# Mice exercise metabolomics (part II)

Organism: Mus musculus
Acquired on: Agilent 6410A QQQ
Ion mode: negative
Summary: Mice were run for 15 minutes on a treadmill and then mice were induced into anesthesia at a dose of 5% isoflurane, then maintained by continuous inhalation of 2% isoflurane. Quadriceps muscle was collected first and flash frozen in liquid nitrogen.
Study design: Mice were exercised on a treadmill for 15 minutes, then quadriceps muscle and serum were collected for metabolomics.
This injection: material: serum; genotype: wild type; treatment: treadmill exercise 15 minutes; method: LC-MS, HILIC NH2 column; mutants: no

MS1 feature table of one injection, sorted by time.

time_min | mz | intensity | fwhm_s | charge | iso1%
13.75 | 116.962 | 9.3e2 | 15 | - | -
13.77 | 236.863 | 1.1e3 | 10 | - | -
13.80 | 330.081 | 9.1e2 | 24 | - | -
13.82 | 132.035 | 1.1e3 | 8 | - | -
13.82 | 331.114 | 1.0e3 | 10 | - | -
13.84 | 261.067 | 1.9e3 | 6 | - | -
13.85 | 470.260 | 1.1e3 | 18 | - | -
13.87 | 232.933 | 2.5e3 | 7 | - | -
13.87 | 141.026 | 9.1e2 | 6 | - | -
13.89 | 503.287 | 8.8e2 | 6 | - | -
13.90 | 623.357 | 2.5e3 | 6 | - | -
13.90 | 276.061 | 8.8e2 | 6 | - | -
13.94 | 325.024 | 2.1e3 | 16 | - | -
13.94 | 326.030 | 9.2e2 | 8 | - | -
13.97 | 146.048 | 2.9e3 | 10 | - | -
13.97 | 195.812 | 2.9e3 | 7 | - | -
13.97 | 225.099 | 1.3e3 | 20 | - | -
13.99 | 197.810 | 3.8e3 | 46 | - | -
13.99 | 199.807 | 2.1e3 | 21 | - | -
13.99 | 325.020 | 2.1e3 | 76 | - | -
13.99 | 210.931 | 1.1e3 | 16 | - | -
14.00 | 208.937 | 2.1e3 | 16 | - | -
14.00 | 274.055 | 1.8e3 | 46 | - | -
14.00 | 286.913 | 1.5e3 | 41 | - | -
14.00 | 489.280 | 9.0e2 | 23 | - | -
14.02 | 162.843 | 2.3e3 | 7 | - | -
14.02 | 331.106 | 1.0e3 | 30 | - | -
14.02 | 230.848 | 9.1e2 | 11 | - | -
14.04 | 248.977 | 3.8e3 | 7 | - | -
14.04 | 115.078 | 1.0e3 | 7 | - | -
14.04 | 132.032 | 9.3e2 | 7 | - | -
14.04 | 193.056 | 8.2e2 | 79 | - | -
14.05 | 232.928 | 2.0e3 | 9 | - | -
14.05 | 136.895 | 1.0e3 | 17 | - | -
14.07 | 124.009 | 1.0e3 | 11 | - | -
14.07 | 433.294 | 9.1e2 | 15 | - | -
14.09 | 339.037 | 1.4e3 | 48 | - | -
14.09 | 156.994 | 1.3e3 | 32 | - | -
14.09 | 116.967 | 1.2e3 | 20 | - | -
14.09 | 143.110 | 9.8e2 | 12 | - | -
14.12 | 154.946 | 2.0e3 | 6 | - | -
14.12 | 157.126 | 1.5e3 | 12 | - | -
14.12 | 96.972 | 9.4e2 | 6 | - | -
14.12 | 218.039 | 9.1e2 | 14 | - | -
14.14 | 283.265 | 2.4e3 | 16 | - | -
14.14 | 168.045 | 2.4e3 | 19 | - | -
14.14 | 242.081 | 8.7e2 | 17 | - | -
14.17 | 134.924 | 1.2e3 | 9 | - | -
14.20 | 232.924 | 1.9e3 | 9 | - | -
14.22 | 294.822 | 1.1e3 | 19 | - | -
14.22 | 345.093 | 1.1e3 | 9 | - | -
14.22 | 263.050 | 8.6e2 | 24 | - | -
14.25 | 643.320 | 1.3e3 | 13 | 1 | 47
14.25 | 880.023 | 8.1e2 | 41 | - | -
14.27 | 595.320 | 3.6e3 | 12 | 1 | 30
14.29 | 92.932 | 9.5e2 | 53 | - | -
14.30 | 256.238 | 1.1e3 | 33 | - | -
14.32 | 162.841 | 1.9e3 | 53 | - | -
14.32 | 114.984 | 9.9e2 | 11 | - | -
14.34 | 619.320 | 1.3e3 | 14 | - | -
14.37 | 325.023 | 1.9e3 | 8 | 1 | 21
14.37 | 199.807 | 1.6e3 | 63 | - | -
14.37 | 141.019 | 1.3e3 | 54 | - | -
14.37 | 188.906 | 1.1e3 | 20 | - | -
14.37 | 368.755 | 9.1e2 | 15 | - | -
14.39 | 196.928 | 9.9e2 | 41 | - | -
14.40 | 489.278 | 8.9e2 | 19 | - | -
14.42 | 210.924 | 1.1e3 | 24 | - | -
14.44 | 345.091 | 1.1e3 | 20 | - | -
14.44 | 134.927 | 1.1e3 | 10 | - | -
14.45 | 112.898 | 1.2e3 | 90 | - | -
14.45 | 433.297 | 9.1e2 | 49 | - | -
14.49 | 116.929 | 8.8e2 | 21 | - | -
14.49 | 90.938 | 8.4e2 | 62 | - | -
14.52 | 60.996 | 2.1e3 | 65 | - | -
14.52 | 114.981 | 1.2e3 | 74 | - | -
14.52 | 208.935 | 1.2e3 | 29 | - | -
14.52 | 192.958 | 8.4e2 | 13 | - | -
14.52 | 386.726 | 8.2e2 | 24 | - | -
14.54 | 255.078 | 2.1e3 | 11 | - | -
14.54 | 156.992 | 2.1e3 | 63 | - | -
14.54 | 445.054 | 1.6e3 | 11 | - | -
14.54 | 470.260 | 8.1e2 | 28 | - | -
14.55 | 232.927 | 1.7e3 | 19 | - | -
14.55 | 425.077 | 1.4e3 | 12 | - | -
14.55 | 261.060 | 1.2e3 | 14 | - | -
14.55 | 368.759 | 8.4e2 | 8 | - | -
14.55 | 248.815 | 8.3e2 | 13 | - | -
14.57 | 387.120 | 2.9e3 | 10 | - | -
14.57 | 154.944 | 2.8e3 | 37 | - | -
14.57 | 157.125 | 1.8e3 | 66 | - | -
14.57 | 294.821 | 1.4e3 | 17 | - | -
14.57 | 230.845 | 1.2e3 | 28 | - | -
14.57 | 143.110 | 1.0e3 | 40 | - | -
14.57 | 296.823 | 8.1e2 | 18 | - | -
14.59 | 293.033 | 8.1e2 | 11 | - | -
14.60 | 59.016 | 3.8e3 | 80 | - | -
14.60 | 294.824 | 1.5e3 | 10 | - | -
14.60 | 289.120 | 1.2e3 | 9 | - | -
14.60 | 156.916 | 1.1e3 | 37 | - | -
14.62 | 208.073 | 8.7e2 | 43 | - | -
14.64 | 115.079 | 1.0e3 | 44 | - | -
14.65 | 368.755 | 1.1e3 | 20 | - | -
14.67 | 283.266 | 2.4e3 | 109 | - | -
14.67 | 108.904 | 1.8e3 | 68 | - | -
14.69 | 238.863 | 1.7e3 | 33 | - | -
14.69 | 171.140 | 1.2e3 | 54 | - | -
14.69 | 136.933 | 9.2e2 | 19 | - | -
14.72 | 248.042 | 1.1e3 | 7 | - | -
14.72 | 134.935 | 9.4e2 | 10 | - | -
14.74 | 312.794 | 1.5e3 | 34 | - | -
14.74 | 78.962 | 9.2e2 | 9 | - | -
14.74 | 384.730 | 9.1e2 | 31 | - | -
14.75 | 366.762 | 9.5e2 | 50 | - | -
14.77 | 220.889 | 2.3e3 | 65 | - | -
14.77 | 116.964 | 1.8e3 | 82 | - | -
14.77 | 304.779 | 1.4e3 | 55 | - | -
14.77 | 176.047 | 1.2e3 | 56 | - | -
14.77 | 339.040 | 1.1e3 | 9 | - | -
14.79 | 232.924 | 1.7e3 | 27 | - | -
14.79 | 192.960 | 1.0e3 | 13 | - | -
14.79 | 503.279 | 9.1e2 | 27 | - | -
14.79 | 806.988 | 8.5e2 | 36 | - | -
14.80 | 306.777 | 8.1e2 | 53 | - | -
14.82 | 274.054 | 1.3e3 | 22 | - | -
14.82 | 141.018 | 9.5e2 | 73 | - | -
14.84 | 172.884 | 1.0e3 | 53 | - | -
14.84 | 368.760 | 1.0e3 | 15 | - | -
14.84 | 115.076 | 8.3e2 | 12 | - | -
14.85 | 239.038 | 1.9e3 | 7 | - | -
14.85 | 228.850 | 1.8e3 | 36 | - | -
14.85 | 489.282 | 1.1e3 | 25 | - | -
14.85 | 134.931 | 9.1e2 | 13 | - | -
14.87 | 124.008 | 1.2e3 | 21 | - | -
14.87 | 386.725 | 9.4e2 | 29 | - | -
14.87 | 94.983 | 9.2e2 | 36 | - | -
14.89 | 232.923 | 1.6e3 | 11 | - | -
14.90 | 132.941 | 2.9e3 | 73 | - | -
14.90 | 176.049 | 1.0e3 | 24 | - | -
14.90 | 192.956 | 1.0e3 | 6 | - | -
14.90 | 1040.038 | 8.3e2 | 62 | - | -
14.92 | 310.796 | 2.3e3 | 53 | - | -
14.92 | 248.815 | 9.5e2 | 11 | - | -
14.94 | 312.792 | 1.4e3 | 27 | - | -
14.94 | 294.822 | 1.4e3 | 24 | - | -
14.94 | 302.782 | 1.2e3 | 33 | - | -
14.95 | 238.861 | 1.7e3 | 42 | - | -
14.95 | 230.847 | 1.5e3 | 20 | - | -
14.95 | 263.049 | 8.2e2 | 9 | - | -
14.97 | 110.901 | 2.0e3 | 59 | - | -
14.99 | 188.905 | 2.0e3 | 44 | - | -
14.99 | 134.927 | 1.1e3 | 5 | - | -
15.00 | 154.945 | 3.1e3 | 6 | 1 | 11
15.00 | 248.045 | 1.0e3 | 11 | - | -
15.02 | 138.943 | 1.9e3 | 60 | - | -
15.02 | 292.829 | 1.3e3 | 33 | - | -
15.02 | 261.059 | 1.2e3 | 16 | - | -
15.02 | 286.911 | 9.5e2 | 22 | - | -
15.02 | 192.959 | 8.3e2 | 52 | - | -
15.04 | 249.036 | 3.5e3 | 49 | - | -
15.04 | 322.746 | 8.2e2 | 14 | - | -
15.05 | 114.928 | 1.3e3 | 70 | - | -
15.05 | 196.927 | 9.2e2 | 19 | - | -
15.07 | 72.972 | 1.6e3 | 95 | - | -
15.07 | 327.019 | 1.0e3 | 63 | - | -
15.10 | 302.784 | 1.1e3 | 17 | - | -
15.12 | 156.994 | 1.6e3 | 20 | - | -
15.12 | 134.930 | 1.0e3 | 12 | - | -
15.14 | 119.034 | 2.3e3 | 127 | - | -
15.14 | 246.817 | 9.5e2 | 12 | - | -
15.14 | 368.757 | 8.6e2 | 11 | - | -
15.15 | 156.916 | 1.1e3 | 46 | - | -
15.15 | 171.139 | 9.8e2 | 13 | - | -
15.17 | 162.843 | 1.5e3 | 7 | - | -
15.19 | 248.978 | 3.3e3 | 7 | - | -
15.19 | 172.887 | 9.3e2 | 26 | - | -
15.19 | 329.076 | 8.4e2 | 5 | - | -
15.20 | 331.108 | 1.3e3 | 37 | - | -
15.20 | 567.824 | 1.0e3 | 13 | - | -
15.20 | 281.000 | 9.5e2 | 21 | - | -
15.22 | 491.899 | 2.3e3 | 12 | - | -
15.22 | 288.071 | 1.7e3 | 13 | - | -
15.22 | 495.889 | 1.1e3 | 6 | - | -
15.23 | 689.073 | 3.0e3 | 10 | - | -
15.23 | 493.894 | 2.6e3 | 13 | - | -
15.23 | 727.029 | 2.0e3 | 9 | 1 | 36
15.23 | 128.036 | 1.9e3 | 17 | - | -
15.23 | 455.923 | 1.8e3 | 16 | - | -
15.23 | 403.983 | 1.3e3 | 9 | - | -
15.23 | 228.101 | 1.3e3 | 12 | - | -
15.23 | 470.257 | 1.3e3 | 21 | - | -
15.23 | 421.955 | 1.1e3 | 9 | - | -
15.23 | 388.132 | 1.0e3 | 13 | - | -
15.23 | 691.069 | 9.5e2 | 11 | - | -
15.23 | 800.962 | 8.9e2 | 9 | - | -
15.23 | 565.827 | 8.4e2 | 8 | - | -
15.25 | 401.992 | 2.7e3 | 17 | 1 | 19
15.25 | 143.052 | 2.4e3 | 14 | - | -
15.25 | 546.209 | 2.2e3 | 8 | 2 | 41
15.25 | 134.899 | 2.0e3 | 8 | - | -
15.25 | 157.127 | 1.6e3 | 39 | - | -
15.25 | 380.010 | 1.5e3 | 18 | - | -
15.25 | 1093.420 | 1.5e3 | 9 | 1 | 56
15.25 | 304.063 | 1.5e3 | 34 | - | -
15.25 | 457.917 | 1.2e3 | 15 | - | -
15.25 | 160.009 | 1.1e3 | 10 | - | -
15.25 | 421.960 | 1.0e3 | 13 | - | -
15.25 | 285.102 | 1.0e3 | 54 | - | -
15.25 | 501.269 | 8.7e2 | 37 | - | -
15.25 | 711.054 | 8.4e2 | 7 | - | -
15.27 | 143.047 | 2.8e3 | 14 | - | -
15.27 | 288.067 | 1.5e3 | 23 | - | -
15.27 | 475.922 | 1.0e3 | 17 | - | -
15.27 | 545.293 | 9.4e2 | 14 | - | -
15.27 | 477.916 | 9.3e2 | 12 | - | -
15.28 | 108.906 | 1.4e3 | 24 | - | -
15.28 | 366.020 | 1.2e3 | 16 | - | -
15.28 | 690.075 | 9.0e2 | 8 | - | -
15.28 | 347.094 | 8.8e2 | 11 | - | -
15.30 | 487.284 | 2.2e3 | 79 | - | -
15.30 | 254.076 | 1.6e3 | 11 | - | -
15.30 | 177.040 | 1.3e3 | 21 | - | -
15.30 | 489.278 | 1.1e3 | 68 | - | -
15.30 | 260.090 | 1.0e3 | 13 | - | -
15.30 | 225.102 | 8.8e2 | 5 | - | -
15.32 | 329.079 | 8.4e2 | 10 | - | -
15.32 | 531.282 | 8.2e2 | 12 | - | -
15.33 | 714.165 | 1.7e3 | 11 | - | -
15.33 | 531.291 | 9.5e2 | 8 | - | -
15.33 | 176.049 | 9.4e2 | 19 | - | -
15.35 | 261.061 | 1.4e3 | 15 | - | -
15.35 | 752.120 | 8.6e2 | 26 | - | -
15.38 | 318.073 | 8.9e2 | 11 | - | -
15.40 | 199.808 | 1.8e3 | 57 | - | -
15.40 | 310.797 | 1.1e3 | 48 | - | -
15.40 | 276.051 | 8.1e2 | 20 | - | -
15.42 | 1040.033 | 8.6e2 | 7 | - | -
15.43 | 232.926 | 2.8e3 | 39 | 1 | 17
15.43 | 261.059 | 1.5e3 | 9 | - | -
15.45 | 445.238 | 1.6e3 | 10 | - | -
15.47 | 294.824 | 8.6e2 | 26 | - | -
15.48 | 162.841 | 1.6e3 | 46 | - | -
15.48 | 318.078 | 1.1e3 | 20 | - | -
15.50 | 345.090 | 1.8e3 | 19 | - | -
15.52 | 72.971 | 9.2e2 | 13 | - | -
15.53 | 343.214 | 1.9e3 | 12 | - | -
15.53 | 157.125 | 1.7e3 | 39 | - | -
15.53 | 248.047 | 1.3e3 | 37 | - | -
15.53 | 258.924 | 1.0e3 | 57 | - | -
15.53 | 143.112 | 9.7e2 | 12 | - | -
15.55 | 208.938 | 2.7e3 | 25 | - | -
15.55 | 389.181 | 1.4e3 | 10 | - | -
15.55 | 470.263 | 1.1e3 | 14 | 1 | 49
15.55 | 187.100 | 9.9e2 | 13 | - | -
15.55 | 447.235 | 9.3e2 | 7 | - | -
15.58 | 375.171 | 1.8e3 | 9 | - | -
15.58 | 329.197 | 1.3e3 | 7 | - | -
15.58 | 327.017 | 9.9e2 | 22 | - | -
15.58 | 250.981 | 9.9e2 | 26 | - | -
15.60 | 308.076 | 1.6e3 | 10 | - | -
15.60 | 263.052 | 1.1e3 | 5 | - | -
15.62 | 315.184 | 1.9e3 | 8 | - | -
15.62 | 285.102 | 9.6e2 | 21 | - | -
15.63 | 154.919 | 2.8e3 | 24 | - | -
15.63 | 288.068 | 8.6e2 | 12 | - | -
15.65 | 433.295 | 1.0e3 | 45 | - | -
15.67 | 388.133 | 8.0e2 | 26 | - | -
15.68 | 132.939 | 2.3e3 | 40 | - | -
15.68 | 325.020 | 1.9e3 | 30 | - | -
15.68 | 136.895 | 1.4e3 | 44 | - | -
15.68 | 339.035 | 1.3e3 | 39 | - | -
15.68 | 330.082 | 9.5e2 | 26 | - | -
15.70 | 301.170 | 1.1e3 | 12 | - | -
15.70 | 431.220 | 9.5e2 | 9 | - | -
15.72 | 134.897 | 3.4e3 | 52 | - | -
15.72 | 327.021 | 9.0e2 | 7 | - | -
15.73 | 198.909 | 8.3e2 | 42 | - | -
15.75 | 154.918 | 2.9e3 | 24 | - | -
15.75 | 138.943 | 1.6e3 | 49 | - | -
15.75 | 199.804 | 1.2e3 | 8 | - | -
15.75 | 115.079 | 9.5e2 | 68 | - | -
15.77 | 274.056 | 1.7e3 | 60 | - | -
15.77 | 263.054 | 9.3e2 | 15 | - | -
15.78 | 261.058 | 1.4e3 | 19 | - | -
15.78 | 114.927 | 9.7e2 | 18 | - | -
15.80 | 210.931 | 1.6e3 | 48 | - | -
15.80 | 230.850 | 8.1e2 | 22 | - | -
15.82 | 243.125 | 2.1e3 | 5 | 1 | 24
15.83 | 208.936 | 2.7e3 | 40 | - | -
15.83 | 286.913 | 2.4e3 | 39 | - | -
15.83 | 283.264 | 1.8e3 | 14 | 1 | 29
15.83 | 997.014 | 9.6e2 | 165 | - | -
15.83 | 444.236 | 8.2e2 | 7 | - | -
15.85 | 195.815 | 2.3e3 | 13 | - | -
15.85 | 188.905 | 1.3e3 | 17 | - | -
15.85 | 110.902 | 1.2e3 | 20 | - | -
15.85 | 263.114 | 9.3e2 | 13 | - | -
15.85 | 259.124 | 8.8e2 | 12 | - | -
15.87 | 399.102 | 1.1e3 | 6 | - | -
15.87 | 141.021 | 8.7e2 | 12 | - | -
15.87 | 124.009 | 8.6e2 | 26 | - | -
15.87 | 206.870 | 8.5e2 | 47 | - | -
15.88 | 261.061 | 1.5e3 | 20 | - | -
15.88 | 220.889 | 1.4e3 | 41 | - | -
15.88 | 325.169 | 1.3e3 | 14 | - | -
15.88 | 345.093 | 1.2e3 | 16 | - | -
15.88 | 470.258 | 1.0e3 | 25 | - | -
15.90 | 232.927 | 3.2e3 | 43 | - | -
15.90 | 201.081 | 1.8e3 | 8 | - | -
15.90 | 210.927 | 1.5e3 | 9 | - | -
15.90 | 288.910 | 1.2e3 | 14 | - | -
15.90 | 173.960 | 8.1e2 | 16 | - | -
15.92 | 231.120 | 1.6e3 | 8 | - | -
15.93 | 136.937 | 1.2e3 | 37 | - | -
15.93 | 205.072 | 1.0e3 | 11 | - | -
15.93 | 261.131 | 9.0e2 | 17 | - | -
15.95 | 288.915 | 1.0e3 | 13 | - | -
15.95 | 114.931 | 1.0e3 | 9 | - | -
15.97 | 116.963 | 1.0e3 | 16 | - | -
15.97 | 171.140 | 1.0e3 | 40 | - | -
15.97 | 212.000 | 8.5e2 | 4 | - | -
15.98 | 154.946 | 3.2e3 | 58 | - | -
15.98 | 203.095 | 3.1e3 | 8 | - | -
15.98 | 285.105 | 1.2e3 | 17 | - | -
15.98 | 229.146 | 9.4e2 | 5 | - | -
16.00 | 134.901 | 2.3e3 | 8 | - | -
16.00 | 211.059 | 2.0e3 | 7 | - | -
16.00 | 217.112 | 1.9e3 | 8 | - | -
16.00 | 238.982 | 1.2e3 | 6 | - | -
16.02 | 145.056 | 2.6e3 | 7 | - | -
16.02 | 225.065 | 2.1e3 | 6 | - | -
16.03 | 132.947 | 2.3e3 | 15 | - | -
16.07 | 238.988 | 1.4e3 | 8 | - | -
16.07 | 131.002 | 1.0e3 | 9 | - | -
16.08 | 313.054 | 3.6e3 | 10 | - | -
16.08 | 199.816 | 1.3e3 | 9 | - | -
16.08 | 622.101 | 1.3e3 | 10 | - | -
16.10 | 344.042 | 1.5e3 | 13 | - | -
16.10 | 157.001 | 1.2e3 | 10 | - | -
16.10 | 177.051 | 1.2e3 | 9 | - | -
16.10 | 676.035 | 1.2e3 | 11 | - | -
16.10 | 674.051 | 1.2e3 | 8 | - | -
16.10 | 712.002 | 1.1e3 | 8 | 1 | 37
16.10 | 307.091 | 8.9e2 | 10 | - | -
16.10 | 171.149 | 8.8e2 | 9 | - | -
16.12 | 220.899 | 1.4e3 | 6 | - | -
16.12 | 143.116 | 1.1e3 | 23 | - | -
16.12 | 72.978 | 1.1e3 | 18 | - | -
16.12 | 258.933 | 1.0e3 | 11 | - | -
16.12 | 285.111 | 8.2e2 | 10 | - | -
16.13 | 154.927 | 2.4e3 | 15 | - | -
16.13 | 622.094 | 1.4e3 | 8 | - | -
16.13 | 629.136 | 1.1e3 | 8 | - | -
16.13 | 256.248 | 1.0e3 | 8 | - | -
16.13 | 108.913 | 9.5e2 | 10 | - | -
16.13 | 310.802 | 8.4e2 | 17 | - | -
16.15 | 279.048 | 2.9e3 | 8 | - | -
16.15 | 170.981 | 2.9e3 | 10 | - | -
16.15 | 236.998 | 2.2e3 | 8 | - | -
16.15 | 110.909 | 1.2e3 | 10 | - | -
16.15 | 188.912 | 1.2e3 | 18 | - | -
16.15 | 117.027 | 1.1e3 | 12 | - | -
16.15 | 174.992 | 1.0e3 | 7 | - | -
16.17 | 74.033 | 2.2e3 | 9 | - | -
16.17 | 236.873 | 2.1e3 | 14 | - | -
16.17 | 624.059 | 1.8e3 | 10 | - | -
16.17 | 136.035 | 1.4e3 | 8 | - | -
16.17 | 244.914 | 1.4e3 | 7 | - | -
16.18 | 564.070 | 1.2e3 | 8 | - | -
16.18 | 536.076 | 9.2e2 | 6 | - | -
16.18 | 246.910 | 9.0e2 | 4 | - | -
16.18 | 129.101 | 8.3e2 | 7 | - | -
16.20 | 572.090 | 1.4e3 | 7 | - | -
16.20 | 116.970 | 1.2e3 | 20 | - | -
16.20 | 188.991 | 1.1e3 | 10 | - | -
16.20 | 542.076 | 1.1e3 | 7 | - | -
16.22 | 188.917 | 8.2e2 | 9 | - | -
16.22 | 141.027 | 8.1e2 | 17 | - | -
16.25 | 59.021 | 2.4e3 | 30 | - | -
16.25 | 199.812 | 1.0e3 | 8 | - | -
16.28 | 644.035 | 3.0e3 | 7 | 1 | 23
16.28 | 78.966 | 1.8e3 | 8 | - | -
16.28 | 171.013 | 1.8e3 | 7 | - | -
16.28 | 160.849 | 1.6e3 | 15 | - | -
16.28 | 300.056 | 1.5e3 | 5 | - | -
16.28 | 325.029 | 1.4e3 | 4 | - | -
16.28 | 220.896 | 9.8e2 | 12 | - | -
16.30 | 255.239 | 4.0e3 | 14 | 1 | 21
16.30 | 560.085 | 3.4e3 | 9 | - | -
16.30 | 459.037 | 3.0e3 | 8 | - | -
16.30 | 304.949 | 2.6e3 | 10 | - | -
16.30 | 496.992 | 1.9e3 | 6 | - | -
16.30 | 261.057 | 1.5e3 | 8 | - | -
16.30 | 306.998 | 1.3e3 | 7 | - | -
16.30 | 378.880 | 1.1e3 | 7 | - | -
16.30 | 376.884 | 1.0e3 | 9 | - | -
16.30 | 598.041 | 1.0e3 | 8 | - | -
16.30 | 345.098 | 9.6e2 | 4 | - | -
16.30 | 307.083 | 9.1e2 | 34 | - | -
16.32 | 259.029 | 3.7e3 | 14 | - | -
